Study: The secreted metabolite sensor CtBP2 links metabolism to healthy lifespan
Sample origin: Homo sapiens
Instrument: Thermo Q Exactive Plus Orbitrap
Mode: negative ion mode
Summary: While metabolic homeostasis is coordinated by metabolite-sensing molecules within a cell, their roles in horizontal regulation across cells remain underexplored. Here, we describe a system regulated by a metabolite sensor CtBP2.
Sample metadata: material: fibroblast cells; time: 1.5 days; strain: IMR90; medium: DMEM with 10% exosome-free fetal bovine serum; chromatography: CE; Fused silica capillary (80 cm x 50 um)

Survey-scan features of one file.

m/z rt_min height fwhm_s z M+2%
391.075 7.66 2.7e4 8 1 -
734.169 7.66 2.1e4 7 2 -
979.289 7.66 2.0e4 6 2 -
955.252 7.66 1.4e4 4 - -
1004.329 7.66 1.4e4 4 2 -
331.054 7.66 1.0e4 6 - -
245.019 7.66 6.8e3 4 - -
71.909 7.66 5.5e3 7 - -
709.720 7.67 6.7e4 4 2 -
734.257 7.67 5.6e4 3 2 -
930.300 7.67 5.1e4 3 2 -
807.697 7.67 2.4e4 4 1 -
1028.366 7.67 2.0e4 3 1 -
881.224 7.67 1.8e4 6 2 -
611.655 7.67 1.7e4 6 - -
773.197 7.67 7.3e3 5 - -
661.145 7.67 7.0e3 5 - -
513.096 7.67 6.9e3 7 - -
493.094 7.67 5.3e3 7 - -
147.043 7.68 5.9e4 6 - -
807.784 7.68 4.2e4 3 2 -
660.731 7.68 2.6e4 3 2 -
954.839 7.68 1.7e4 3 2 -
294.096 7.68 7.7e3 4 - -
85.029 7.68 5.9e3 7 - -
856.774 7.69 8.2e4 4 1 -
881.311 7.69 4.4e4 3 2 -
832.235 7.69 4.1e4 6 1 -
759.712 7.69 1.8e4 5 - -
636.695 7.69 1.5e4 4 - -
386.095 7.69 1.4e4 4 - -
413.057 7.69 1.1e4 9 - -
1028.277 7.69 9.6e3 5 - -
146.330 7.69 8.5e3 6 - -
129.019 7.69 8.2e3 6 - -
768.070 7.69 7.0e3 6 - -
101.024 7.69 6.6e3 5 - -
145.763 7.69 6.5e3 6 - -
316.084 7.69 6.2e3 8 - -
71.909 7.69 5.4e3 8 - -
813.055 7.70 2.4e4 3 - -
74.025 7.70 2.2e4 3 - -
482.101 7.70 1.4e4 3 - -
116.035 7.70 1.1e4 3 - -
763.291 7.70 7.2e3 4 - -
84.045 7.70 6.6e3 2 - -
335.055 7.70 6.5e3 3 - -
316.115 7.70 6.3e3 3 - -
339.086 7.71 2.1e5 2 - -
144.012 7.71 8.0e4 2 - -
231.098 7.71 2.9e4 2 - -
497.101 7.71 2.9e4 2 - -
288.021 7.71 2.0e4 2 - -
188.002 7.71 1.6e4 2 - -
193.031 7.71 1.1e4 2 - -
763.312 7.71 5.5e3 5 - -
535.037 7.72 1.2e5 3 1 4
94.980 7.72 3.7e4 2 - -
149.061 7.72 3.1e4 2 - -
267.015 7.72 2.6e4 3 - -
259.130 7.72 2.5e4 2 - -
162.023 7.72 1.5e4 3 - -
285.979 7.72 1.3e4 3 - -
75.561 7.72 1.2e4 3 - -
485.096 7.72 9.9e3 2 - -
492.031 7.72 5.8e3 2 - -
96.968 7.72 5.6e3 2 - -
633.013 7.73 2.2e4 2 - -
199.043 7.73 8.2e3 3 - -
130.051 7.73 1.1e5 2 1 -
76.970 7.73 1.7e4 3 - -
158.925 7.73 1.2e4 23 - -
98.974 7.73 8.5e3 8 - -
167.021 7.74 3.6e4 3 - -
88.040 7.74 1.9e4 3 - -
228.028 7.74 1.4e4 3 - -
245.114 7.74 1.4e4 4 - -
94.980 7.77 5.7e4 4 - -
108.996 7.77 4.1e4 7 - -
176.936 7.77 4.1e4 9 - -
447.031 7.78 3.0e4 4 1 -
233.042 7.78 6.1e3 4 - -
565.068 7.78 5.7e3 4 - -
349.054 7.79 8.4e4 4 1 3
467.090 7.79 2.0e4 3 1 10
545.007 7.79 1.3e4 4 1 -
642.984 7.79 5.8e3 4 - -
269.984 7.79 5.5e3 3 - -
353.048 7.79 1.2e5 3 1 4
115.076 7.79 1.9e4 4 1 -
76.970 7.79 1.8e4 5 - -
451.025 7.79 1.6e4 4 1 -
169.991 7.79 1.1e4 2 - -
549.002 7.79 6.4e3 3 - -
75.561 7.81 2.1e4 7 - -
169.992 7.82 5.9e4 3 1 4
126.002 7.82 2.8e4 4 - -
283.105 7.82 5.6e3 4 - -
488.877 7.83 3.0e4 15 - -
610.799 7.83 2.7e4 14 - -
512.822 7.83 2.3e4 14 1 6
245.114 7.83 1.4e4 4 1 -
133.051 7.83 9.7e3 3 - -
267.968 7.83 7.6e3 3 - -
94.981 7.84 5.1e4 6 - -
586.854 7.84 1.8e4 14 - -
203.067 7.84 6.8e3 4 - -
78.960 7.84 5.0e3 7 - -
108.996 7.85 3.9e4 2 - -
217.083 7.85 2.0e4 4 1 -
414.845 7.86 7.8e3 14 - -
412.882 7.86 7.8e3 17 - -
80.963 7.87 5.4e3 23 - -
76.970 7.88 1.9e4 4 - -
477.075 7.89 6.0e3 5 1 -
390.900 7.90 6.7e4 16 - -
362.050 7.90 6.3e4 4 1 -
460.027 7.90 1.5e4 4 1 -
432.856 7.90 9.5e3 15 - -
129.056 7.90 8.7e3 4 - -
558.004 7.90 8.3e3 4 - -
180.521 7.90 8.3e3 4 - -
302.099 7.90 7.7e3 4 1 -
416.142 7.90 5.1e3 3 - -
433.085 7.91 1.5e4 4 1 10
231.098 7.91 1.4e4 4 1 -
510.858 7.91 6.0e3 16 - -
334.879 7.92 1.7e4 15 - -
352.890 7.92 6.5e3 14 - -
216.039 7.92 5.0e3 6 - -
108.996 7.93 3.9e4 12 - -
135.045 7.93 2.7e4 2 - -
75.561 7.93 1.9e4 7 - -
76.970 7.93 1.8e4 3 - -
259.130 7.93 1.4e4 4 1 -
300.049 7.94 2.3e4 4 1 -
230.997 7.94 1.4e4 3 1 -
398.025 7.94 6.1e3 4 - -
254.913 7.94 6.0e3 16 - -
132.030 7.95 2.3e5 2 - -
94.981 7.95 5.1e4 4 - -
176.936 7.95 4.1e4 8 - -
117.056 7.95 2.6e4 4 1 -
236.902 7.95 1.1e4 16 - -
88.040 7.96 2.3e4 2 - -
453.075 7.96 9.7e3 4 1 -
248.581 7.97 6.3e3 7 - -
88.040 7.98 1.0e5 2 1 -
327.984 7.99 4.0e4 4 1 3
115.004 7.99 1.7e4 2 - -
363.044 7.99 1.0e4 3 - -
349.966 7.99 5.7e3 4 - -
133.033 8.00 1.1e5 4 1 1
265.067 8.00 2.3e4 3 1 -
248.080 8.00 2.0e4 9 1 -
287.049 8.00 1.5e4 3 1 -
114.019 8.00 1.2e4 4 - -
251.989 8.00 1.1e4 5 - -
96.968 8.00 5.2e3 6 - -
346.055 8.01 2.1e5 3 1 1
479.093 8.01 3.0e4 3 1 -
233.006 8.01 1.9e4 2 - -
162.041 8.01 9.6e3 3 - -
444.032 8.02 5.6e4 3 1 -
542.009 8.02 2.1e4 4 1 -
639.986 8.02 7.4e3 4 - -
454.111 8.03 1.8e4 3 1 12
271.067 8.03 8.7e3 3 - -
552.088 8.03 6.5e3 3 - -
233.007 8.04 6.3e4 3 1 -
279.053 8.04 4.2e4 3 1 -
101.061 8.04 1.1e4 2 1 -
278.056 8.04 1.1e4 2 - -
369.043 8.04 8.5e3 2 - -
75.009 8.04 5.4e3 4 - -
226.552 8.04 1.4e4 4 2 -
117.056 8.04 9.8e3 3 - -
330.983 8.04 7.9e3 3 - -
94.981 8.05 5.5e4 17 - -
274.104 8.05 1.2e4 4 1 -
242.007 8.06 9.0e3 4 - -
328.213 8.06 6.5e3 4 1 -
828.033 8.07 6.2e3 4 - -
203.067 8.08 1.2e5 4 1 2
207.012 8.08 1.0e5 3 1 5
309.506 8.08 6.1e4 4 2 -
319.043 8.08 5.3e4 4 1 3
301.044 8.08 2.1e4 4 - -
304.989 8.08 1.8e4 3 1 -
417.020 8.08 1.6e4 4 1 -
408.108 8.08 1.3e4 4 1 -
144.030 8.08 1.3e4 3 - -
370.530 8.08 1.2e4 4 2 -
159.077 8.08 7.8e3 4 - -
241.072 8.08 5.4e3 6 2 -
742.067 8.09 8.7e4 4 1 7
176.936 8.09 3.5e4 3 - -
840.046 8.09 3.4e4 4 1 10
399.021 8.09 1.0e4 4 - -
938.022 8.09 8.4e3 3 1 -
514.997 8.09 7.5e3 4 - -
594.974 8.09 5.7e3 4 - -
75.561 8.10 1.8e4 8 - -
393.072 8.10 5.5e3 3 - -
174.947 8.11 4.8e4 10 - -
352.890 8.11 5.5e3 8 - -
166.018 8.12 5.7e4 3 1 4
263.995 8.12 1.2e4 4 - -
432.856 8.12 9.5e3 8 - -
76.970 8.13 1.9e4 9 - -
289.033 8.15 2.4e4 4 1 -
245.114 8.15 1.1e4 4 - -
387.010 8.15 7.8e3 3 - -
378.097 8.15 6.2e3 4 - -
337.055 8.15 5.7e3 4 - -
128.035 8.16 2.5e5 2 - -
176.936 8.16 4.2e4 11 - -
108.996 8.16 4.0e4 10 - -
155.002 8.16 1.3e4 41 - -
98.974 8.16 8.3e3 27 - -
99.009 8.17 1.1e4 4 - -
132.030 8.17 1.0e4 3 - -
341.079 8.18 8.1e3 4 2 -
131.035 8.18 5.0e3 5 - -
323.989 8.19 1.3e4 4 - -
347.039 8.19 1.0e4 4 1 -
152.996 8.19 9.4e3 3 - -
152.002 8.20 7.3e4 3 1 4
88.040 8.20 1.8e4 3 - -
749.057 8.20 1.5e4 4 1 -
249.979 8.20 1.4e4 3 - -
355.054 8.20 1.1e4 3 - -
347.956 8.20 1.1e4 3 - -
445.932 8.20 8.2e3 4 - -
224.023 8.20 7.6e3 4 - -
279.059 8.20 7.4e3 3 - -
129.038 8.21 1.4e5 4 1 -
257.078 8.21 7.5e4 3 1 -
227.015 8.21 2.5e4 4 1 -
247.994 8.21 1.4e4 4 - -
119.035 8.21 1.4e4 4 - -
103.040 8.24 9.1e3 2 - -
174.947 8.24 4.4e4 7 - -
260.089 8.24 1.1e4 4 - -
229.989 8.24 9.5e3 2 - -
116.035 8.24 6.9e3 3 - -
496.002 8.25 8.5e3 4 - -
300.049 8.26 9.8e4 4 1 2
132.012 8.26 5.3e4 4 1 5
398.025 8.26 2.3e4 4 1 -
759.179 8.26 1.2e4 4 1 -
420.021 8.26 1.1e4 4 1 -
593.979 8.26 6.0e3 3 - -
380.083 8.26 5.4e3 3 2 -
103.040 8.27 4.3e4 3 1 -
322.044 8.27 3.9e4 4 1 -
379.086 8.27 3.6e4 4 2 -
73.029 8.27 1.5e4 74 - -
96.960 8.27 7.8e3 4 - -
351.104 8.27 5.8e3 4 - -
313.044 8.28 9.3e3 4 - -
252.388 8.28 9.1e3 5 - -
750.078 8.28 5.9e3 4 - -
396.054 8.28 5.4e3 4 - -
227.032 8.29 1.1e4 5 1 -
189.052 8.30 1.5e5 4 1 1
287.028 8.30 1.8e4 4 1 -
385.005 8.30 1.1e4 4 - -
678.935 8.30 8.0e3 4 - -
170.997 8.30 2.0e4 2 - -
580.959 8.30 8.3e3 3 - -
145.062 8.30 6.0e3 4 - -
293.114 8.30 5.2e3 4 - -
130.059 8.31 1.7e4 3 - -
119.035 8.31 6.8e3 4 - -
76.970 8.33 1.8e4 11 - -
75.562 8.34 2.8e4 12 - -
247.093 8.34 8.3e3 4 - -
108.996 8.35 2.9e4 3 - -
582.963 8.35 7.1e3 5 - -
289.033 8.36 8.3e4 5 1 2
387.010 8.36 2.4e4 5 1 -
484.986 8.36 1.8e4 5 1 -
98.974 8.36 9.1e3 10 - -
108.996 8.36 3.8e4 6 - -
279.098 8.36 1.2e4 4 1 -
494.098 8.36 7.0e3 5 2 -
273.038 8.37 1.8e4 4 1 -
115.040 8.38 1.0e4 4 - -
174.947 8.39 5.0e4 9 - -
301.121 8.39 5.3e3 4 - -
323.028 8.40 2.5e5 4 1 2
421.005 8.40 9.0e4 4 1 3
518.982 8.40 2.2e4 5 1 -
409.145 8.40 5.7e3 15 - -
280.023 8.41 2.1e4 4 1 -
616.959 8.41 1.6e4 4 1 -
714.935 8.41 6.9e3 4 - -
94.981 8.43 5.3e4 4 - -
170.997 8.43 5.6e3 3 - -
274.104 8.43 1.5e4 4 - -
322.044 8.43 7.2e3 4 - -
171.012 8.44 1.6e4 3 - -
853.052 8.45 5.8e3 4 1 -
377.033 8.46 4.4e4 4 1 -
755.075 8.46 1.7e4 4 1 -
377.535 8.46 8.8e3 4 2 -
176.936 8.47 4.1e4 11 - -
454.976 8.47 3.7e4 4 1 3
76.970 8.47 2.0e4 5 - -
650.929 8.47 8.9e3 5 1 -
103.040 8.47 6.3e3 3 - -
259.022 8.48 2.3e5 5 1 2
356.999 8.48 6.3e4 4 1 3
552.953 8.48 1.9e4 5 1 -
261.038 8.49 1.8e4 4 1 -
75.561 8.49 1.8e4 2 - -
331.055 8.50 1.1e4 4 1 -
121.029 8.50 7.8e3 4 - -
233.078 8.51 7.1e4 4 1 1
429.031 8.51 5.8e3 4 - -
80.963 8.51 5.1e3 32 - -
365.520 8.52 9.2e3 4 2 -
307.033 8.53 5.6e3 4 - -
273.038 8.53 5.4e3 4 - -
87.045 8.54 7.2e3 4 - -
94.981 8.55 5.4e4 10 - -
108.996 8.55 3.9e4 11 - -
187.007 8.56 2.1e4 4 1 -
808.029 8.56 5.8e3 4 1 -
284.984 8.56 5.0e3 3 - -
512.822 8.59 2.5e4 61 - -
176.936 8.60 4.2e4 10 - -
432.856 8.60 1.0e4 61 - -
414.845 8.60 7.2e3 57 - -
108.996 8.62 4.1e4 3 - -
292.923 8.62 1.5e5 75 - -
98.974 8.62 8.0e3 16 - -
610.799 8.63 3.5e4 58 1 7
76.970 8.63 1.9e4 9 - -
260.088 8.63 5.3e3 4 - -
94.981 8.66 5.6e4 7 - -
108.996 8.66 4.2e4 2 - -
154.947 8.66 6.8e3 58 - -
510.859 8.67 6.9e3 45 - -
176.936 8.68 4.2e4 7 - -
75.562 8.68 2.0e4 18 - -
203.067 8.68 1.8e4 4 1 -
301.044 8.68 6.6e3 4 - -
108.996 8.68 4.4e4 6 - -
80.963 8.68 5.7e3 16 - -
338.066 8.70 5.1e4 5 1 5
426.012 8.70 4.3e4 4 1 4
454.976 8.70 1.9e4 5 - -
436.043 8.70 7.6e3 4 - -
168.529 8.70 6.7e3 3 - -
650.929 8.70 5.6e3 5 - -
76.970 8.71 1.8e4 6 - -
552.952 8.71 9.9e3 6 - -
259.022 8.72 1.1e5 5 1 3
356.999 8.72 2.6e4 5 1 -
247.093 8.73 1.5e4 4 1 -
96.968 8.74 6.7e3 5 - -
449.078 8.76 6.5e3 5 1 -
115.040 8.77 4.8e4 4 1 -
307.112 8.77 2.2e4 6 - -
351.102 8.77 8.9e3 4 1 -
98.974 8.77 7.7e3 5 - -
229.134 8.77 5.2e3 4 1 -
174.947 8.78 4.8e4 20 - -
228.127 8.78 6.4e3 4 - -
254.913 8.78 6.1e3 62 - -
233.078 8.78 5.6e3 4 - -
608.835 8.79 5.4e3 46 - -
108.996 8.80 4.0e4 7 - -
352.890 8.80 6.3e3 59 - -
96.967 8.80 5.7e3 2 - -
94.981 8.82 5.5e4 2 - -
176.936 8.82 4.3e4 4 - -
488.877 8.82 3.7e4 62 - -
586.854 8.83 2.1e4 73 - -
75.561 8.83 2.0e4 4 - -
158.925 8.83 1.2e4 47 - -
356.999 8.83 9.4e3 4 - -
684.830 8.83 6.0e3 40 - -
259.022 8.84 6.2e4 4 1 2
334.879 8.84 1.6e4 61 - -
454.976 8.84 8.3e3 5 - -
76.970 8.85 1.9e4 5 - -
314.905 8.85 7.5e3 73 - -
302.099 8.87 1.1e4 5 1 -
73.029 8.88 1.2e4 33 - -
76.970 8.90 1.8e4 4 - -
155.002 8.90 1.4e4 94 - -
105.019 8.90 1.4e4 4 - -
236.903 8.93 1.4e4 62 - -
536.083 8.93 6.8e3 6 2 -
780.026 8.93 5.2e3 6 - -
535.084 8.94 7.7e4 5 2 -
108.996 8.94 4.0e4 5 - -
